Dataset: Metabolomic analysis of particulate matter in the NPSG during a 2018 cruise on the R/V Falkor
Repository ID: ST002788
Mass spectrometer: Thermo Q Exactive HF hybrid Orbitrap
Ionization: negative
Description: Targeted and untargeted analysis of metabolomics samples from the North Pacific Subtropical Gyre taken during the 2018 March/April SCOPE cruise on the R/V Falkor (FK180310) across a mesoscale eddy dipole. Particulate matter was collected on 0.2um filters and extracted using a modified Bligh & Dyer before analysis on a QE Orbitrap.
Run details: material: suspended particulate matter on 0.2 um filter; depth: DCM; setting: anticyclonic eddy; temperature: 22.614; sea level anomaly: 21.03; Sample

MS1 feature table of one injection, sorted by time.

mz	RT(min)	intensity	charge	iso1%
74.024	4.10	1.6e5	-	-
100.039	4.10	1.4e5	-	-
293.125	4.10	1.3e5	-	-
191.092	4.10	1.2e5	-	-
449.240	4.10	8.5e4	-	-
83.049	4.13	1.3e5	-	-
180.093	4.14	2.2e5	-	-
285.135	4.14	1.5e5	-	-
290.133	4.14	1.2e5	-	-
359.172	4.16	1.1e5	-	-
150.055	4.16	9.9e4	-	-
199.134	4.17	8.4e4	-	-
60.870	4.19	4.2e5	-	-
101.034	4.19	1.5e5	-	-
61.009	4.20	1.8e5	-	-
191.093	4.20	1.0e5	-	-
301.130	4.22	1.3e5	-	-
65.013	4.23	5.7e5	-	-
82.040	4.23	5.2e5	-	-
130.040	4.23	3.5e5	-	-
122.035	4.23	1.7e5	-	-
61.017	4.23	1.5e5	-	-
96.056	4.23	1.4e5	-	-
123.044	4.23	8.3e4	-	-
61.027	4.25	2.4e5	-	-
60.957	4.25	2.1e5	-	-
157.086	4.25	1.3e5	-	-
229.108	4.26	2.0e5	-	-
331.140	4.28	1.7e5	-	-
137.940	4.28	1.4e5	-	-
299.150	4.28	1.3e5	-	-
345.156	4.28	1.3e5	-	-
119.034	4.29	1.4e5	-	-
283.119	4.29	1.2e5	-	-
247.082	4.29	1.1e5	-	-
183.066	4.29	8.4e4	-	-
261.098	4.31	1.8e5	-	-
60.974	4.31	1.7e5	-	-
164.071	4.32	1.7e5	-	-
311.169	4.32	1.3e5	-	-
124.998	4.34	1.4e5	-	-
61.009	4.34	1.4e5	-	-
125.060	4.34	8.2e4	-	-
403.198	4.34	8.1e4	-	-
128.034	4.36	1.4e5	-	-
84.008	4.36	1.4e5	-	-
60.869	4.37	5.5e5	-	-
560.876	4.37	1.5e5	-	-
287.114	4.39	1.9e5	-	-
336.328	4.39	1.7e5	-	-
227.201	4.39	1.2e5	-	-
293.124	4.39	1.1e5	-	-
135.970	4.40	4.9e5	-	-
168.004	4.40	1.8e5	-	-
277.166	4.40	1.5e5	-	-
405.213	4.40	1.2e5	-	-
157.015	4.40	9.7e4	-	-
203.056	4.42	1.4e5	-	-
246.930	4.42	1.2e5	-	-
301.166	4.42	1.2e5	-	-
305.125	4.45	2.3e5	-	-
151.039	4.45	1.1e5	-	-
165.019	4.46	1.3e5	-	-
290.133	4.46	1.1e5	-	-
117.055	4.46	1.1e5	-	-
100.039	4.46	1.1e5	-	-
185.118	4.46	1.0e5	-	-
153.091	4.48	1.4e5	-	-
61.010	4.49	2.1e5	-	-
227.355	4.49	2.0e5	-	-
60.979	4.51	1.8e5	-	-
191.092	4.52	1.2e5	-	-
68.013	4.54	2.4e5	-	-
65.997	4.54	2.2e5	-	-
293.176	4.54	1.7e5	-	-
114.019	4.54	1.3e5	-	-
157.086	4.55	8.2e4	-	-
373.187	4.58	1.5e5	-	-
111.044	4.58	1.2e5	-	-
260.122	4.58	1.0e5	-	-
560.876	4.60	1.2e5	-	-
235.954	4.61	1.5e5	-	-
123.044	4.61	1.1e5	-	-
299.150	4.61	1.1e5	-	-
146.965	4.63	5.8e5	-	-
261.098	4.63	1.1e5	-	-
60.870	4.66	6.4e5	-	-
105.045	4.66	5.5e5	-	-
120.056	4.66	5.2e5	-	-
136.051	4.66	4.8e5	-	-
131.035	4.66	4.7e5	-	-
171.067	4.66	4.6e5	-	-
130.040	4.66	4.5e5	-	-
159.066	4.66	4.5e5	-	-
121.051	4.66	4.4e5	-	-
118.040	4.66	4.3e5	-	-
134.035	4.66	4.3e5	-	-
157.051	4.66	4.1e5	-	-
123.055	4.66	3.8e5	-	-
81.045	4.66	3.4e5	-	-
163.062	4.66	3.3e5	-	-
111.055	4.66	3.2e5	-	-
133.051	4.66	3.1e5	-	-
186.078	4.66	2.8e5	-	-
122.035	4.66	2.4e5	-	-
147.066	4.66	2.3e5	-	-
135.030	4.66	1.1e5	-	-
290.133	4.66	8.6e4	-	-
331.141	4.68	1.3e5	-	-
168.004	4.68	1.1e5	-	-
111.044	4.69	9.7e4	-	-
61.998	4.71	2.0e5	-	-
63.991	4.71	1.5e5	-	-
80.916	4.71	1.3e5	-	-
111.019	4.71	1.1e5	-	-
199.061	4.71	8.4e4	-	-
285.135	4.72	1.3e5	-	-
172.976	4.72	1.1e5	-	-
82.029	4.74	5.2e5	-	-
82.040	4.74	5.0e5	-	-
92.024	4.74	4.7e5	-	-
65.997	4.74	4.3e5	-	-
68.013	4.74	3.9e5	-	-
150.066	4.74	3.1e5	-	-
148.051	4.74	3.0e5	-	-
138.066	4.74	2.4e5	-	-
107.024	4.74	2.4e5	-	-
124.051	4.74	2.1e5	-	-
114.019	4.74	1.9e5	-	-
162.066	4.74	1.2e5	-	-
110.035	4.75	2.5e5	-	-
101.034	4.75	1.4e5	-	-
128.034	4.75	1.3e5	-	-
217.072	4.75	1.2e5	-	-
137.940	4.75	1.2e5	-	-
61.027	4.77	2.7e5	-	-
247.119	4.77	1.6e5	-	-
60.016	4.77	1.3e5	-	-
60.957	4.78	3.1e5	-	-
61.009	4.78	1.7e5	-	-
103.039	4.78	1.7e5	-	-
60.974	4.80	1.8e5	-	-
189.113	4.81	9.0e4	-	-
154.946	4.83	1.1e5	-	-
122.966	4.83	8.4e4	-	-
166.050	4.83	8.2e4	-	-
60.976	4.84	1.4e5	-	-
114.935	4.86	6.5e5	-	-
60.869	4.86	5.7e5	-	-
115.075	4.86	4.0e5	-	-
215.165	4.86	1.5e5	-	-
235.082	4.86	1.2e5	-	-
213.073	4.86	9.0e4	-	-
82.040	4.87	5.5e5	-	-
68.013	4.87	4.1e5	-	-
136.051	4.87	3.7e5	-	-
65.997	4.87	3.1e5	-	-
118.040	4.87	2.8e5	-	-
111.055	4.87	2.6e5	-	-
162.066	4.87	1.4e5	-	-
157.086	4.89	1.3e5	-	-
74.024	4.89	1.1e5	-	-
65.013	4.90	5.5e5	-	-
134.035	4.90	3.8e5	-	-
150.066	4.90	2.9e5	-	-
95.024	4.90	2.1e5	-	-
124.051	4.90	2.1e5	-	-
138.066	4.90	1.9e5	-	-
96.056	4.90	1.8e5	-	-
75.008	4.90	1.7e5	-	-
114.019	4.90	1.6e5	-	-
169.086	4.90	1.5e5	-	-
100.039	4.90	1.3e5	-	-
107.024	4.92	2.3e5	-	-
60.870	4.93	6.5e5	-	-
227.354	4.93	2.0e5	-	-
99.019	4.93	1.6e5	-	-
117.055	4.93	1.4e5	-	-
194.905	4.93	1.3e5	-	-
193.066	4.95	1.1e5	-	-
205.108	4.95	8.3e4	-	-
128.034	4.96	1.4e5	-	-
405.213	4.96	1.2e5	-	-
83.049	4.98	1.5e5	-	-
73.028	4.99	3.2e5	-	-
261.098	5.01	1.2e5	-	-
199.061	5.01	9.0e4	-	-
125.060	5.01	9.0e4	-	-
301.130	5.03	1.3e5	-	-
191.092	5.03	1.3e5	-	-
60.016	5.03	1.1e5	-	-
389.183	5.03	9.7e4	-	-
60.870	5.04	5.4e5	-	-
101.023	5.04	2.1e5	-	-
329.161	5.04	1.5e5	-	-
185.118	5.04	9.6e4	-	-
61.027	5.06	2.5e5	-	-
153.091	5.06	1.1e5	-	-
213.113	5.06	1.0e5	-	-
260.122	5.07	1.1e5	-	-
393.214	5.07	1.1e5	-	-
203.056	5.07	1.0e5	-	-
363.167	5.09	1.7e5	-	-
319.140	5.09	7.7e4	-	-
123.044	5.10	1.4e5	-	-
293.125	5.12	1.2e5	-	-
77.968	5.12	1.1e5	-	-
273.098	5.13	2.4e5	-	-
277.166	5.13	1.7e5	-	-
61.009	5.13	1.7e5	-	-
349.187	5.13	1.3e5	-	-
130.086	5.16	2.0e5	-	-
271.119	5.18	3.0e5	-	-
60.957	5.18	2.6e5	-	-
60.974	5.18	1.8e5	-	-
61.010	5.18	1.7e5	-	-
215.092	5.19	6.4e5	-	-
213.149	5.19	5.5e5	-	-
273.135	5.19	5.4e5	-	-
132.983	5.19	5.3e5	-	-
243.124	5.19	4.9e5	-	-
249.970	5.19	4.8e5	-	-
149.994	5.19	4.7e5	-	-
560.876	5.19	2.5e5	-	-
303.145	5.19	2.3e5	-	-
275.150	5.19	1.9e5	-	-
301.166	5.19	1.8e5	-	-
261.135	5.19	1.8e5	-	-
103.039	5.19	1.6e5	-	-
199.134	5.19	1.5e5	-	-
122.035	5.19	1.3e5	-	-
285.135	5.19	1.2e5	-	-
169.086	5.19	1.2e5	-	-
139.075	5.19	1.2e5	-	-
166.050	5.19	1.1e5	-	-
136.076	5.21	2.2e5	-	-
299.150	5.21	1.8e5	-	-
161.081	5.22	6.5e5	-	-
114.935	5.22	6.4e5	-	-
135.970	5.22	6.1e5	-	-
90.970	5.22	5.3e5	-	-
241.108	5.22	2.3e5	-	-
257.140	5.22	2.2e5	-	-
80.011	5.22	2.1e5	-	-
83.049	5.22	2.1e5	-	-
243.087	5.22	2.1e5	-	-
65.013	5.22	2.0e5	-	-
229.144	5.22	1.9e5	-	-
331.140	5.22	1.9e5	-	-
239.140	5.22	1.5e5	-	-
122.966	5.22	1.4e5	-	-
231.124	5.22	1.3e5	-	-
189.113	5.22	1.3e5	-	-
283.119	5.22	1.2e5	-	-
127.075	5.22	1.1e5	-	-
247.082	5.22	1.1e5	-	-
172.976	5.22	9.2e4	-	-
153.091	5.22	8.1e4	-	-
227.354	5.25	1.5e5	-	-
61.002	5.27	5.9e5	-	-
91.029	5.28	5.3e5	-	-
105.045	5.28	3.5e5	-	-
101.034	5.28	1.6e5	-	-
61.037	5.28	1.4e5	-	-
148.051	5.30	2.8e5	-	-
65.997	5.30	2.0e5	-	-
373.187	5.30	1.7e5	-	-
165.019	5.30	1.3e5	-	-
157.086	5.30	1.2e5	-	-
111.019	5.30	1.1e5	-	-
213.073	5.30	8.2e4	-	-
93.008	5.31	8.8e4	-	-
278.133	5.35	1.6e5	-	-
140.985	5.35	1.2e5	-	-
120.056	5.36	3.9e5	-	-
130.040	5.36	3.9e5	-	-
186.078	5.36	2.3e5	-	-
191.092	5.36	9.9e4	-	-
118.040	5.38	2.9e5	-	-
136.051	5.38	2.1e5	-	-
133.051	5.38	2.1e5	-	-
290.133	5.38	1.2e5	-	-
199.061	5.38	1.0e5	-	-
60.869	5.39	2.2e5	-	-
199.097	5.39	1.6e5	-	-
359.172	5.39	1.3e5	-	-
225.113	5.39	1.1e5	-	-
61.027	5.41	2.7e5	-	-
111.055	5.41	2.3e5	-	-
119.034	5.41	1.6e5	-	-
227.202	5.41	1.2e5	-	-
260.122	5.41	1.0e5	-	-
117.055	5.42	8.9e4	-	-
61.036	5.47	2.0e5	-	-
61.004	5.47	1.8e5	-	-
193.066	5.47	9.9e4	-	-
61.017	5.48	7.1e5	-	-
331.177	5.48	1.7e5	-	-
137.940	5.48	1.5e5	-	-
78.918	5.48	1.3e5	-	-
361.151	5.48	9.7e4	-	-
114.935	5.50	6.1e5	-	-
84.008	5.50	1.7e5	-	-
100.039	5.50	1.3e5	-	-
299.114	5.50	1.3e5	-	-
157.015	5.50	1.2e5	-	-
319.140	5.50	1.1e5	-	-
92.024	5.52	5.4e5	-	-
65.013	5.52	5.0e5	-	-
82.040	5.52	4.9e5	-	-
82.029	5.52	4.6e5	-	-
65.997	5.52	4.5e5	-	-
136.051	5.52	3.8e5	-	-
150.066	5.52	3.5e5	-	-
107.043	5.52	2.9e5	-	-
110.035	5.52	2.6e5	-	-
122.035	5.52	2.4e5	-	-
95.024	5.52	2.1e5	-	-
124.051	5.52	2.1e5	-	-
99.019	5.52	1.6e5	-	-
257.103	5.53	2.1e5	-	-
260.122	5.53	1.3e5	-	-
227.092	5.55	1.6e5	-	-
285.135	5.55	1.4e5	-	-
111.044	5.55	1.3e5	-	-
93.008	5.55	1.3e5	-	-
61.005	5.55	1.3e5	-	-
247.082	5.55	1.1e5	-	-
431.229	5.55	1.1e5	-	-
122.967	5.55	7.5e4	-	-
66.009	5.56	2.6e5	-	-
405.213	5.56	1.3e5	-	-
108.056	5.56	1.3e5	-	-
301.166	5.56	1.2e5	-	-
259.155	5.56	9.1e4	-	-
199.134	5.56	8.9e4	-	-
61.002	5.58	6.4e5	-	-
305.125	5.58	1.9e5	-	-
77.968	5.58	1.0e5	-	-
313.166	5.58	1.0e5	-	-
293.161	5.59	1.1e5	-	-
125.060	5.59	9.7e4	-	-
373.187	5.61	1.2e5	-	-
275.114	5.62	2.9e5	-	-
261.098	5.62	1.2e5	-	-
293.125	5.62	1.2e5	-	-
225.113	5.62	8.0e4	-	-
60.870	5.64	4.7e5	-	-
116.071	5.64	4.1e5	-	-
205.108	5.64	1.3e5	-	-
259.083	5.64	9.3e4	-	-
216.095	5.64	8.8e4	-	-
117.091	5.64	7.4e4	-	-
235.119	5.65	4.7e5	-	-
107.024	5.65	2.4e5	-	-
345.156	5.65	1.4e5	-	-
199.061	5.67	1.1e5	-	-
319.177	5.67	9.2e4	-	-
231.087	5.68	4.3e5	-	-
217.072	5.68	1.6e5	-	-
131.083	5.68	1.6e5	-	-
61.998	5.68	1.4e5	-	-
189.113	5.68	1.1e5	-	-
178.071	5.70	4.8e5	-	-
335.172	5.70	3.0e5	-	-
357.192	5.70	1.1e5	-	-
403.198	5.70	7.5e4	-	-
61.001	5.71	5.6e5	-	-
61.009	5.71	1.8e5	-	-
114.019	5.71	1.6e5	-	-
349.187	5.71	1.2e5	-	-
183.066	5.71	9.2e4	-	-
61.017	5.73	3.4e5	-	-
347.172	5.73	2.7e5	-	-
329.161	5.73	1.5e5	-	-
162.067	5.73	1.4e5	-	-
133.051	5.73	1.1e5	-	-
409.208	5.73	1.0e5	-	-
361.187	5.73	9.3e4	-	-
393.214	5.76	1.4e5	-	-
199.134	5.76	9.1e4	-	-
301.130	5.79	1.5e5	-	-
560.876	5.79	1.4e5	-	-
61.005	5.81	1.8e5	-	-
389.182	5.81	1.4e5	-	-
293.125	5.81	1.2e5	-	-
235.082	5.82	1.5e5	-	-
80.916	5.82	1.5e5	-	-
259.083	5.82	1.0e5	-	-
363.167	5.84	1.4e5	-	-
185.118	5.85	9.9e4	-	-
109.941	5.85	6.9e4	-	-
60.870	5.87	5.4e5	-	-
162.041	5.87	2.3e5	-	-
293.161	5.87	1.0e5	-	-
243.160	5.87	9.7e4	-	-
166.050	5.87	9.7e4	-	-
139.076	5.87	7.7e4	-	-
125.035	5.88	1.1e5	-	-
225.113	5.88	7.4e4	-	-
